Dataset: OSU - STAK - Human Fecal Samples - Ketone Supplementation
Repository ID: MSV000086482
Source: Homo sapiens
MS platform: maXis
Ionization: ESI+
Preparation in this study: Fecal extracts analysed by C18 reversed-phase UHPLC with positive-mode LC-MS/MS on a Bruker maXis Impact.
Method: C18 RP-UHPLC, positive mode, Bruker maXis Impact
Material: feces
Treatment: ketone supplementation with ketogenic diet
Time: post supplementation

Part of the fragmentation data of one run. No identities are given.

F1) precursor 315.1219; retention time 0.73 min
strong (>30%): 105.0342 149.0597
medium (5-30%): 84.0824 86.0974 110.0727 114.0683 128.1066 201.1242 313.1528
weak (<5%): 129.0997

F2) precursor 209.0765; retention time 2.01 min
strong (>30%): 144.0448 162.0547
medium (5-30%): 106.0627 116.0490 134.0610 163.0560
weak (<5%): 86.0992 135.0621 148.0403

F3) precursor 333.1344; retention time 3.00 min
strong (>30%): 149.0597
medium (5-30%): 86.0981 105.0343 123.0440 145.0635 150.0639 161.0580 173.1278 179.0706 279.0993

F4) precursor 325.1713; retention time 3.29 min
strong (>30%): 136.0751 164.0701
medium (5-30%): 122.0618 124.0755 126.0909 137.0786 165.0720 182.0815 263.1597
weak (<5%): 180.1021

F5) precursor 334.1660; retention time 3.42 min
strong (>30%): 149.0598
medium (5-30%): 84.0823 86.0987 105.0338 105.0711 120.0821 121.0653 123.0436 150.0640
weak (<5%): 110.0731

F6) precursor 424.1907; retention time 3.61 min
strong (>30%): 180.1014
medium (5-30%): 124.0761 181.1055 303.1697
weak (<5%): 138.0909

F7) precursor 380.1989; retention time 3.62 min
strong (>30%): 163.0390 180.1009
medium (5-30%): 117.0338 124.0766 135.0423 138.0877 139.0397 164.0414 181.1045 303.1650

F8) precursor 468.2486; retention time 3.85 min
strong (>30%): 344.1727
medium (5-30%): 285.1594 343.1649 345.1753 468.2514
weak (<5%): 271.1423 286.1620 346.1797

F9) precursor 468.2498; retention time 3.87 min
strong (>30%): 344.1720
medium (5-30%): 285.1585 343.1640 345.1752 468.2475
weak (<5%): 180.1012 271.1426 346.1779

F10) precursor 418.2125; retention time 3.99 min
strong (>30%): 294.1349 416.3134
medium (5-30%): 180.1002 249.1367 295.1385
weak (<5%): 120.0827 206.1125 235.1187 293.1504 418.2138

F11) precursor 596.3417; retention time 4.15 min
strong (>30%): 343.1641 344.1709 345.1745
medium (5-30%): 346.1780 468.2477 469.2542 470.2630 471.2665 593.3312 594.3353

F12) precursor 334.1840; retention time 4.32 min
strong (>30%): 149.0601
medium (5-30%): 105.0350 138.0894 150.0630 164.0695 243.1500 257.1625 287.1372 302.1616 303.1644

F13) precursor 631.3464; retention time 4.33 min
strong (>30%): 327.1671
medium (5-30%): 202.0814 328.1709 329.1690
weak (<5%): 180.1023

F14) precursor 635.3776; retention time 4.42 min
strong (>30%): 327.1670 329.1830
medium (5-30%): 180.1014 328.1699 330.1853 339.1341 508.1998
weak (<5%): 202.0846 301.1555 615.2800

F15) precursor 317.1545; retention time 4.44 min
strong (>30%): 149.0593 194.1172
medium (5-30%): 105.0336 195.1204 229.1322 257.1299 273.1560 301.1545
weak (<5%): 135.1038 257.1616

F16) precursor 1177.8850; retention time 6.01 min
strong (>30%): 357.2780
medium (5-30%): 358.2812 375.2886 785.5930 786.5966
weak (<5%): 339.2672 359.2843 376.2921 767.5821

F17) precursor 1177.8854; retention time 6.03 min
strong (>30%): 357.2782
medium (5-30%): 339.2675 358.2814 375.2888 785.5933 786.5963
weak (<5%): 359.2848 376.2922 767.5837

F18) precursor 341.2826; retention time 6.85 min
strong (>30%): 135.0439
medium (5-30%): 86.0977 105.0329 112.0753 119.0856 161.0594 163.0748 222.1848
weak (<5%): 123.0802 241.1202

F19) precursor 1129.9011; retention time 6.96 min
strong (>30%): 359.2936
medium (5-30%): 341.2823 360.2965
weak (<5%): 191.1780 195.1358 223.1670 249.1825 263.1986 323.2722 342.2867

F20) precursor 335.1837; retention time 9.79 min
strong (>30%): 97.0668 109.1048 123.0436 123.0789 277.1360 277.1763 279.1183 279.1554 333.1701 335.1858

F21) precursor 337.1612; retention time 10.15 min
strong (>30%): 97.0659 109.1028 121.0634 123.0410 137.0980 193.0802 277.1381 335.1490 335.1862 337.1651

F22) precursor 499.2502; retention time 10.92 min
strong (>30%): 123.0417 179.1031 181.0825 195.0967 223.0933 237.1082
medium (5-30%): 137.0553 183.0628 193.0820 251.1212

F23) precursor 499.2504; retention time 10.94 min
strong (>30%): 123.0417 137.0570 181.0830 193.0828 195.0980 237.1082
medium (5-30%): 179.1040 209.0794 223.0941 499.2491

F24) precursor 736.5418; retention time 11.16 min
strong (>30%): 74.0987
medium (5-30%): 75.1021 123.0406 137.0571 181.0831 193.0817 195.0962 197.0771 329.1545 385.1821

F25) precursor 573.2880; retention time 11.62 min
strong (>30%): 123.0421 137.0583 181.0831 195.0988 197.0774 237.1092 253.1407 255.1196 267.1185 329.1580

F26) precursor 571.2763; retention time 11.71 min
strong (>30%): 123.0416 137.0577 181.0820 193.0851 197.0776 209.0773 237.1082 255.1188
medium (5-30%): 195.0977 295.1535

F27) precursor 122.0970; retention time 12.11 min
strong (>30%): 122.0967
medium (5-30%): 79.0564 81.0722 106.0661 107.0508 107.0730 120.0816
weak (<5%): 94.0667 105.0685

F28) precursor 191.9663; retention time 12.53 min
strong (>30%): 138.0650
medium (5-30%): 90.9029 107.9302 110.0701 121.9654 123.0427 150.9362
weak (<5%): 83.0609
